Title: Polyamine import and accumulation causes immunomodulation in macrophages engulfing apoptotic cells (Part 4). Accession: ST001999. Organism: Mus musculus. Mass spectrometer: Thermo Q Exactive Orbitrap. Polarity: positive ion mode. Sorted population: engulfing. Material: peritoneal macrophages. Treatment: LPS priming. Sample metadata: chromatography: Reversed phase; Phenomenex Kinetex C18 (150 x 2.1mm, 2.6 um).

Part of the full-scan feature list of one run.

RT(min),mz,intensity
3.11,84.032,6.1e4
3.11,180.076,6.0e4
3.11,181.071,5.8e4
3.11,195.087,5.8e4
3.11,130.061,5.5e4
3.11,151.061,4.1e4
3.11,158.056,2.7e4
3.11,106.050,2.6e4
3.11,179.084,2.0e4
3.11,155.069,1.9e4
3.12,158.092,8.9e4
3.12,116.082,7.6e4
3.12,172.071,7.1e4
3.12,83.069,5.9e4
3.12,211.082,4.9e4
3.12,170.055,4.6e4
3.12,197.066,3.5e4
3.12,186.087,3.5e4
3.12,127.074,3.1e4
3.12,143.045,2.8e4
3.12,598.486,2.7e4
3.12,645.463,2.2e4
3.13,776.230,6.7e4
3.13,132.055,4.4e4
3.13,554.461,3.5e4
3.15,84.064,1.3e6
3.15,88.068,7.4e4
3.15,510.435,3.0e4
3.15,357.146,3.0e4
3.16,89.069,1.1e6
3.16,140.076,5.9e4
3.16,466.409,2.7e4
3.16,601.438,3.0e4
3.16,471.364,2.7e4
3.16,781.184,2.6e4
3.16,779.228,2.0e4
3.16,396.214,1.9e4
3.17,422.382,3.6e4
3.17,427.338,2.4e4
3.17,162.907,2.2e4
3.18,117.066,7.3e5
3.18,100.052,1.1e5
3.18,132.055,3.6e4
3.18,106.050,2.2e4
3.18,194.117,2.0e4
3.18,100.027,2.0e4
3.18,579.424,3.1e4
3.19,113.068,5.1e4
3.19,557.411,3.2e4
3.20,80.949,5.5e5
3.20,371.161,1.3e5
3.20,535.398,3.4e4
3.21,90.072,4.1e4
3.21,106.001,4.0e4
3.22,429.120,4.8e4
3.22,412.188,4.7e4
3.22,513.386,3.4e4
3.22,200.948,2.5e4
3.22,515.863,2.0e4
3.22,439.149,1.9e4
3.23,124.083,8.3e4
3.23,117.066,6.8e5
3.23,69.045,2.6e5
3.23,159.066,3.3e4
3.23,168.125,2.3e4
3.24,82.066,5.0e4
3.24,130.096,3.2e4
3.24,124.093,2.9e4
3.24,132.055,2.8e4
3.25,274.273,2.8e5
3.25,94.066,3.2e4
3.25,491.372,2.2e4
3.25,96.045,2.0e4
3.26,99.053,4.2e4
3.26,256.820,4.1e4
3.26,200.859,2.7e4
3.26,190.920,2.2e4
3.26,83.066,6.8e4
3.26,83.069,3.7e4
3.27,83.058,2.7e5
3.27,274.880,4.0e4
3.27,185.114,2.8e4
3.27,284.909,6.6e4
3.27,199.990,6.4e4
3.27,196.865,6.1e4
3.27,210.977,3.7e4
3.27,130.097,3.2e4
3.27,443.135,2.6e4
3.27,148.993,2.0e4
3.28,124.051,7.1e5
3.28,158.964,1.7e5
3.28,138.906,7.7e4
3.28,148.935,4.9e4
3.28,208.890,4.8e4
3.28,107.967,3.8e4
3.28,284.294,2.2e4
3.28,216.922,1.9e5
3.28,310.309,9.8e4
3.28,294.938,4.3e4
3.28,332.839,2.0e4
3.30,226.951,1.6e5
3.30,124.083,1.2e5
3.30,198.862,6.6e4
3.30,218.919,6.3e4
3.30,385.177,5.3e4
3.30,140.903,5.3e4
3.30,126.093,2.3e4
3.31,83.063,4.0e5
3.31,121.974,1.8e5
3.31,206.893,7.0e4
3.31,352.896,2.4e4
3.31,286.906,2.3e4
3.31,73.066,2.3e4
3.31,73.077,2.2e4
3.31,312.781,2.2e4
3.31,95.057,2.0e4
3.31,132.003,9.5e4
3.31,86.037,5.5e4
3.31,179.933,2.6e4
3.31,106.050,2.2e4
3.32,144.982,9.2e5
3.32,82.053,1.7e5
3.32,254.823,4.6e4
3.32,65.020,4.2e4
3.32,276.877,3.8e4
3.32,102.068,3.5e4
3.32,314.778,3.4e4
3.32,181.930,3.0e4
3.32,130.097,3.0e4
3.33,124.051,6.3e5
3.33,140.045,1.3e5
3.33,197.066,2.4e4
3.34,71.061,1.5e6
3.34,140.076,5.5e4
3.34,83.040,2.6e4
3.34,178.116,2.0e4
3.34,136.082,1.9e4
3.34,110.084,2.9e4
3.34,154.133,2.1e4
3.34,170.092,1.9e4
3.34,164.069,1.9e4
3.36,149.090,2.1e4
3.36,72.064,5.9e4
3.36,70.029,1.9e4
3.37,594.492,4.9e5
3.37,132.055,3.4e4
3.37,179.084,1.9e4
3.37,599.448,6.4e4
3.37,82.066,4.5e4
3.37,114.103,2.5e4
3.37,109.064,2.2e4
3.38,336.325,2.1e4
3.38,140.076,6.3e4
3.38,230.247,3.3e4
3.38,130.097,2.9e4
3.39,95.061,1.1e6
3.39,72.045,7.9e5
3.39,96.056,5.3e5
3.39,82.053,2.3e5
3.39,124.083,1.1e5
3.39,114.078,3.1e4
3.39,106.051,3.0e4
3.39,116.046,2.5e4
3.39,126.093,2.3e4
3.40,86.037,5.1e4
3.40,119.082,2.3e4
3.40,75.032,2.3e4
3.40,127.106,2.1e4
3.40,156.113,2.0e4
3.41,147.076,2.4e4
3.43,172.096,2.6e4
3.43,116.054,2.5e4
3.43,113.077,2.4e4
3.43,258.817,2.0e4
3.43,492.860,2.3e4
3.44,132.055,3.3e4
3.44,190.108,2.7e4
3.44,132.987,1.9e4
3.44,136.087,3.2e5
3.44,100.060,2.8e5
3.44,140.076,5.7e4
3.44,179.084,2.2e4
3.44,164.094,2.2e4
3.46,151.061,4.4e4
3.46,146.071,3.3e4
3.46,216.123,2.0e4
3.47,117.030,7.3e4
3.47,166.108,3.0e4
3.47,103.087,2.2e4
3.47,182.985,1.7e5
3.47,213.146,2.5e4
3.48,73.048,3.7e4
3.49,113.076,4.1e4
3.50,74.097,4.8e5
3.50,179.129,1.9e4
3.51,84.058,4.5e5
3.51,100.060,2.3e5
3.51,113.067,6.9e4
3.51,102.066,5.9e4
3.51,140.076,5.2e4
3.51,79.042,2.6e4
3.51,159.083,2.3e4
3.51,179.098,2.0e4
3.51,117.066,7.9e5
3.51,182.985,1.8e5
3.51,100.051,1.4e5
3.51,98.048,1.1e5
3.51,151.098,1.1e5
3.51,124.083,1.0e5
3.51,164.081,5.6e4
3.51,176.118,3.4e4
3.51,132.102,3.1e4
3.51,75.032,2.8e4
3.51,129.102,2.7e4
3.51,187.097,2.4e4
3.51,118.065,2.4e4
3.51,99.069,2.3e4
3.51,147.983,2.2e4
3.51,135.091,2.1e4
3.51,782.564,2.1e4
3.51,162.066,2.0e4
3.51,150.085,2.0e4
3.51,132.085,2.0e4
3.52,130.097,3.2e4
3.52,149.023,1.9e4
3.53,413.264,1.6e5
3.53,436.340,3.0e4
3.54,139.074,2.8e5
3.54,391.283,9.9e4
3.54,150.066,8.0e4
3.54,125.095,6.2e4
3.54,140.076,6.1e4
3.54,111.079,5.2e4
3.54,139.050,4.7e4
3.54,180.113,2.1e4
3.54,186.087,2.0e4
3.54,158.092,1.0e5
3.54,133.061,1.0e5
3.54,153.113,8.9e4
3.54,100.076,8.7e4
3.54,155.129,3.9e4
3.54,127.074,2.7e4
3.54,136.075,2.1e4
3.55,179.100,2.0e4
3.56,199.989,4.2e4
3.56,79.022,2.2e4
3.56,126.074,2.0e4
3.56,176.105,7.8e4
3.56,140.118,4.1e4
3.56,225.097,4.1e4
3.56,113.054,3.7e4
3.56,181.084,2.7e4
3.56,140.071,2.2e4
3.56,110.060,1.9e4
3.56,192.124,1.9e4
3.57,100.059,1.5e5
3.57,203.933,2.1e4
3.57,65.020,2.0e4
3.58,72.045,5.4e5
3.59,82.053,2.5e5
3.59,69.045,2.4e5
3.59,113.035,1.6e5
3.59,86.037,7.0e4
3.59,130.097,3.3e4
3.59,199.180,2.7e4
3.60,153.077,5.6e4
3.60,133.063,4.4e4
3.60,163.061,4.2e4
3.60,242.283,4.0e4
3.60,173.082,3.2e4
3.60,100.027,3.2e4
3.60,153.085,2.8e4
3.60,250.177,2.4e4
3.60,129.029,2.2e4
3.60,148.050,2.2e4
3.60,141.053,2.2e4
3.60,178.097,2.1e4
3.60,234.169,2.0e4
3.61,117.066,8.8e5
3.61,72.045,8.8e5
3.61,101.067,7.3e5
3.61,114.074,5.9e5
3.61,118.050,3.2e5
3.61,94.053,3.1e5
3.61,73.040,1.3e5
3.61,82.042,1.3e5
3.61,202.108,1.1e5
3.61,140.087,6.9e4
3.61,126.079,5.8e4
3.61,168.125,2.3e4
3.61,113.078,2.2e4
3.61,170.092,2.1e4
3.61,179.100,2.0e4
3.61,103.087,2.0e4
3.62,68.050,7.1e5
3.62,82.053,2.6e5
3.62,143.081,2.2e5
3.62,164.101,1.7e5
3.62,182.985,1.4e5
3.62,73.072,1.3e5
3.62,73.053,1.1e5
3.62,144.065,7.9e4
3.62,104.035,5.4e4
3.62,162.085,3.6e4
3.62,110.035,2.3e4
3.62,197.066,2.1e4
3.62,109.064,2.1e4
3.62,180.113,1.9e4
3.63,113.067,7.4e4
3.63,86.080,4.2e4
3.63,158.056,2.5e4
3.64,314.778,2.5e4
3.64,85.038,7.3e4
3.65,121.064,5.1e5
3.65,86.043,3.1e5
3.65,86.037,6.8e4
3.65,99.059,5.1e4
3.66,95.061,1.1e6
3.66,96.056,5.5e5
3.66,115.050,4.7e5
3.66,159.076,3.8e5
3.66,128.058,1.9e5
3.66,112.063,1.9e5
3.66,153.089,1.6e5
3.66,127.050,1.4e5
3.66,184.071,3.2e4
3.66,112.051,9.4e5
3.66,138.066,8.6e5
3.66,124.051,8.1e5
3.66,137.082,5.7e5
3.66,136.087,3.6e5
3.66,139.074,3.1e5
3.66,177.113,1.9e5
3.66,167.092,1.7e5
3.66,148.087,1.6e5
3.66,105.045,1.0e5
3.66,158.081,9.9e4
3.66,220.119,7.1e4
3.66,519.404,5.5e4
3.66,210.127,5.1e4
3.66,181.071,4.7e4
3.66,195.087,4.7e4
3.66,165.089,4.0e4
3.66,198.106,3.6e4
3.66,183.087,3.5e4
3.66,125.035,2.7e4
3.66,155.101,2.6e4
3.66,197.066,2.5e4
3.66,207.087,2.4e4
3.66,157.080,2.3e4
3.66,70.029,2.2e4
3.66,83.025,2.0e4
3.66,126.085,1.9e4
3.66,123.043,1.9e4
3.67,165.077,2.5e5
3.67,124.083,1.1e5
3.67,200.092,1.0e5
3.67,123.067,9.7e4
3.67,174.090,6.2e4
3.67,198.087,6.1e4
3.67,180.089,4.7e4
3.67,108.068,4.4e4
3.67,119.060,4.3e4
3.67,211.082,4.0e4
3.67,132.055,3.9e4
3.67,155.092,3.8e4
3.67,180.100,3.6e4
3.67,204.087,3.1e4
3.67,172.096,2.1e4
3.67,113.067,6.7e4
3.67,110.084,2.2e4
3.67,155.069,2.2e4
3.68,179.933,2.3e4
3.68,521.881,2.2e4
3.69,702.211,2.9e5
3.69,707.166,7.8e4
3.69,730.242,2.6e4
3.69,187.097,2.0e4
3.69,163.097,1.5e6
3.69,708.167,6.1e4
3.69,87.045,2.8e4
3.69,162.066,2.2e4
3.69,200.859,2.1e4
3.69,133.076,2.0e4
3.69,160.087,2.0e4
3.70,149.082,1.8e5
3.70,100.068,8.7e4
3.70,147.066,6.0e4
3.70,143.045,2.6e4
3.70,89.035,2.2e4
3.70,80.038,2.0e4
3.70,123.079,9.6e5
3.70,112.051,9.5e5
3.70,101.067,7.4e5
3.70,197.103,3.5e5
3.70,100.067,1.3e5
3.70,135.066,9.6e4
3.70,125.084,7.5e4
3.70,176.093,4.8e4
3.70,162.090,4.3e4
